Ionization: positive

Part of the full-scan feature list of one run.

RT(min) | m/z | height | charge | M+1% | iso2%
17.06 | 744.576 | 9.9e1 | - | - | -
17.06 | 411.351 | 8.9e1 | - | - | -
17.06 | 484.480 | 8.3e1 | - | - | -
17.06 | 435.359 | 8.1e1 | - | - | -
17.06 | 747.559 | 7.1e1 | - | - | -
17.06 | 718.690 | 6.5e1 | - | - | -
17.06 | 403.298 | 6.5e1 | - | - | -
17.06 | 402.290 | 4.5e1 | - | - | -
17.07 | 712.606 | 1.1e2 | - | - | -
17.07 | 668.593 | 1.1e2 | - | - | -
17.07 | 652.557 | 1.1e2 | - | - | -
17.07 | 597.598 | 9.7e1 | - | - | -
17.07 | 380.319 | 9.6e1 | - | - | -
17.07 | 597.489 | 7.7e1 | - | - | -
17.07 | 666.565 | 7.7e1 | - | - | -
17.07 | 460.374 | 7.7e1 | - | - | -
17.07 | 716.536 | 6.0e1 | - | - | -
17.08 | 626.535 | 1.4e2 | - | - | -
17.08 | 631.578 | 1.3e2 | - | - | -
17.08 | 647.607 | 1.3e2 | - | - | -
17.08 | 511.487 | 1.2e2 | - | - | -
17.08 | 461.366 | 1.2e2 | - | - | -
17.08 | 671.576 | 1.1e2 | - | - | -
17.08 | 688.643 | 1.1e2 | - | - | -
17.08 | 473.367 | 1.1e2 | - | - | -
17.08 | 703.536 | 1.0e2 | - | - | -
17.08 | 502.423 | 9.5e1 | - | - | -
17.08 | 625.623 | 8.2e1 | - | - | -
17.08 | 456.446 | 7.8e1 | - | - | -
17.08 | 381.314 | 7.3e1 | - | - | -
17.08 | 711.607 | 7.1e1 | - | - | -
17.08 | 788.599 | 6.8e1 | - | - | -
17.08 | 631.474 | 5.4e1 | - | - | -
17.08 | 723.615 | 5.4e1 | - | - | -
17.08 | 382.326 | 5.0e1 | - | - | -
17.09 | 509.468 | 1.5e2 | - | - | -
17.09 | 638.639 | 1.2e2 | - | - | -
17.09 | 559.471 | 1.2e2 | - | - | -
17.09 | 704.670 | 9.9e1 | - | - | -
17.09 | 395.331 | 7.8e1 | - | - | -
17.09 | 500.402 | 6.6e1 | - | - | -
17.10 | 493.433 | 1.4e2 | - | - | -
17.10 | 533.460 | 1.3e2 | - | - | -
17.10 | 643.549 | 1.3e2 | - | - | -
17.10 | 467.420 | 1.2e2 | - | - | -
17.10 | 692.679 | 8.7e1 | - | - | -
17.10 | 527.529 | 7.8e1 | - | - | -
17.10 | 514.415 | 7.8e1 | - | - | -
17.10 | 619.425 | 7.1e1 | - | - | -
17.10 | 738.655 | 6.8e1 | - | - | -
17.10 | 369.316 | 5.4e1 | - | - | -
17.10 | 500.504 | 5.2e1 | - | - | -
17.10 | 760.542 | 4.8e1 | - | - | -
17.10 | 667.676 | 4.1e1 | - | - | -
17.11 | 357.258 | 1.5e2 | - | - | -
17.11 | 561.489 | 1.5e2 | - | - | -
17.11 | 478.425 | 1.4e2 | - | - | -
17.11 | 437.370 | 1.1e2 | - | - | -
17.11 | 666.657 | 1.0e2 | - | - | -
17.11 | 423.344 | 9.7e1 | - | - | -
17.11 | 637.513 | 7.3e1 | - | - | -
17.11 | 433.345 | 6.2e1 | - | - | -
17.11 | 533.349 | 6.2e1 | - | - | -
17.12 | 521.463 | 1.5e2 | - | - | -
17.12 | 598.505 | 1.4e2 | - | - | -
17.12 | 450.393 | 1.3e2 | - | - | -
17.12 | 531.447 | 1.3e2 | - | - | -
17.12 | 477.404 | 1.2e2 | - | - | -
17.12 | 502.414 | 1.1e2 | - | - | -
17.12 | 381.319 | 8.3e1 | - | - | -
17.12 | 444.348 | 5.6e1 | - | - | -
17.12 | 458.356 | 5.2e1 | - | - | -
17.12 | 842.641 | 3.4e1 | - | - | -
17.12 | 558.477 | 1.5e2 | - | - | -
17.12 | 465.403 | 1.2e2 | - | - | -
17.12 | 436.378 | 1.0e2 | - | - | -
17.12 | 704.684 | 9.3e1 | - | - | -
17.12 | 718.678 | 8.1e1 | - | - | -
17.12 | 367.305 | 6.3e1 | - | - | -
17.12 | 398.363 | 4.7e1 | - | - | -
17.12 | 418.325 | 4.6e1 | - | - | -
17.13 | 424.366 | 1.4e2 | - | - | -
17.13 | 627.519 | 1.1e2 | - | - | -
17.13 | 453.398 | 1.1e2 | - | - | -
17.13 | 393.312 | 1.1e2 | - | - | -
17.13 | 663.636 | 9.3e1 | - | - | -
17.13 | 434.361 | 6.6e1 | - | - | -
17.13 | 790.571 | 6.1e1 | - | - | -
17.13 | 322.288 | 4.3e1 | - | - | -
17.14 | 335.275 | 1.2e2 | - | - | -
17.14 | 422.366 | 8.7e1 | - | - | -
17.14 | 421.342 | 8.6e1 | - | - | -
17.14 | 470.458 | 8.5e1 | - | - | -
17.14 | 689.650 | 6.9e1 | - | - | -
17.14 | 639.655 | 5.4e1 | - | - | -
17.15 | 507.450 | 1.5e2 | - | - | -
17.15 | 519.449 | 1.4e2 | - | - | -
17.15 | 366.317 | 1.1e2 | - | - | -
17.15 | 461.371 | 1.1e2 | - | - | -
17.15 | 598.611 | 5.6e1 | - | - | -
17.15 | 336.294 | 5.3e1 | - | - | -
17.15 | 358.256 | 4.5e1 | - | - | -
17.16 | 684.580 | 1.5e2 | - | - | -
17.16 | 466.418 | 1.5e2 | - | - | -
17.16 | 584.482 | 1.4e2 | - | - | -
17.16 | 629.539 | 1.2e2 | - | - | -
17.16 | 498.492 | 1.2e2 | - | - | -
17.16 | 459.344 | 1.2e2 | - | - | -
17.16 | 641.538 | 1.0e2 | - | - | -
17.16 | 415.295 | 1.0e2 | - | - | -
17.16 | 770.579 | 7.3e1 | - | - | -
17.16 | 714.664 | 6.6e1 | - | - | -
17.16 | 775.539 | 5.6e1 | - | - | -
17.16 | 734.711 | 4.8e1 | - | - | -
17.16 | 432.347 | 4.7e1 | - | - | -
17.16 | 427.388 | 4.4e1 | - | - | -
17.16 | 547.348 | 4.2e1 | - | - | -
17.17 | 544.467 | 1.5e2 | - | - | -
17.17 | 635.609 | 1.4e2 | - | - | -
17.17 | 557.450 | 1.3e2 | - | - | -
17.17 | 489.403 | 1.2e2 | - | - | -
17.17 | 696.607 | 1.1e2 | - | - | -
17.17 | 740.620 | 9.0e1 | - | - | -
17.17 | 380.325 | 8.9e1 | - | - | -
17.17 | 395.328 | 8.7e1 | - | - | -
17.17 | 705.525 | 8.2e1 | - | - | -
17.17 | 697.593 | 7.9e1 | - | - | -
17.17 | 569.574 | 7.8e1 | - | - | -
17.17 | 714.563 | 7.4e1 | - | - | -
17.17 | 720.717 | 6.5e1 | - | - | -
17.17 | 442.425 | 4.9e1 | - | - | -
17.17 | 832.605 | 4.7e1 | - | - | -
17.17 | 585.486 | 1.3e2 | - | - | -
17.17 | 473.360 | 1.2e2 | - | - | -
17.17 | 568.459 | 1.2e2 | - | - | -
17.17 | 583.578 | 1.0e2 | - | - | -
17.17 | 669.563 | 8.5e1 | - | - | -
17.17 | 570.585 | 7.6e1 | - | - | -
17.18 | 490.422 | 1.4e2 | - | - | -
17.18 | 766.554 | 1.2e2 | - | - | -
17.18 | 449.372 | 1.1e2 | - | - | -
17.18 | 499.392 | 1.0e2 | - | - | -
17.18 | 675.635 | 9.4e1 | - | - | -
17.18 | 460.366 | 8.4e1 | - | - | -
17.18 | 704.536 | 7.3e1 | - | - | -
17.18 | 710.643 | 6.9e1 | - | - | -
17.18 | 686.432 | 6.0e1 | - | - | -
17.18 | 472.370 | 5.6e1 | - | - | -
17.19 | 530.444 | 1.4e2 | - | - | -
17.19 | 651.634 | 1.2e2 | - | - | -
17.19 | 394.336 | 9.8e1 | - | - | -
17.19 | 423.350 | 9.3e1 | - | - | -
17.19 | 484.469 | 8.3e1 | - | - | -
17.19 | 511.386 | 6.6e1 | - | - | -
17.19 | 354.281 | 6.3e1 | - | - | -
17.19 | 536.152 | 5.9e1 | - | - | -
17.19 | 708.704 | 4.8e1 | - | - | -
17.20 | 747.524 | 1.2e2 | - | - | -
17.20 | 637.624 | 1.1e2 | - | - | -
17.20 | 555.445 | 8.6e1 | - | - | -
17.20 | 665.654 | 8.5e1 | - | - | -
17.20 | 733.509 | 5.9e1 | - | - | -
17.21 | 601.503 | 1.5e2 | - | - | -
17.21 | 531.432 | 1.4e2 | - | - | -
17.21 | 647.593 | 1.4e2 | - | - | -
17.21 | 561.498 | 1.3e2 | - | - | -
17.21 | 680.463 | 1.3e2 | - | - | -
17.21 | 685.421 | 1.1e2 | - | - | -
17.21 | 273.166 | 1.1e2 | - | - | -
17.21 | 744.562 | 1.0e2 | - | - | -
17.21 | 489.331 | 9.1e1 | - | - | -
17.21 | 405.311 | 8.8e1 | - | - | -
17.21 | 679.660 | 6.3e1 | - | - | -
17.22 | 672.620 | 1.3e2 | - | - | -
17.22 | 649.612 | 1.3e2 | - | - | -
17.22 | 671.572 | 9.8e1 | - | - | -
17.22 | 611.621 | 7.9e1 | - | - | -
17.22 | 581.465 | 7.4e1 | - | - | -
17.22 | 556.562 | 6.4e1 | - | - | -
17.23 | 479.419 | 1.4e2 | - | - | -
17.23 | 654.573 | 1.4e2 | - | - | -
17.23 | 436.380 | 1.1e2 | - | - | -
17.23 | 459.337 | 1.0e2 | - | - | -
17.23 | 540.425 | 1.0e2 | - | - | -
17.23 | 423.336 | 1.0e2 | - | - | -
17.23 | 313.232 | 6.8e1 | - | - | -
17.23 | 513.510 | 6.1e1 | - | - | -
17.23 | 612.620 | 5.9e1 | - | - | -
17.23 | 412.367 | 5.6e1 | - | - | -
17.23 | 355.279 | 4.4e1 | - | - | -
17.23 | 349.281 | 4.2e1 | - | - | -
17.23 | 581.571 | 1.3e2 | - | - | -
17.23 | 652.657 | 1.1e2 | - | - | -
17.23 | 453.402 | 1.0e2 | - | - | -
17.23 | 568.464 | 1.0e2 | - | - | -
17.23 | 435.357 | 7.4e1 | - | - | -
17.23 | 754.671 | 5.8e1 | - | - | -
17.23 | 760.554 | 5.0e1 | - | - | -
17.23 | 719.702 | 3.6e1 | - | - | -
17.24 | 559.478 | 1.2e2 | - | - | -
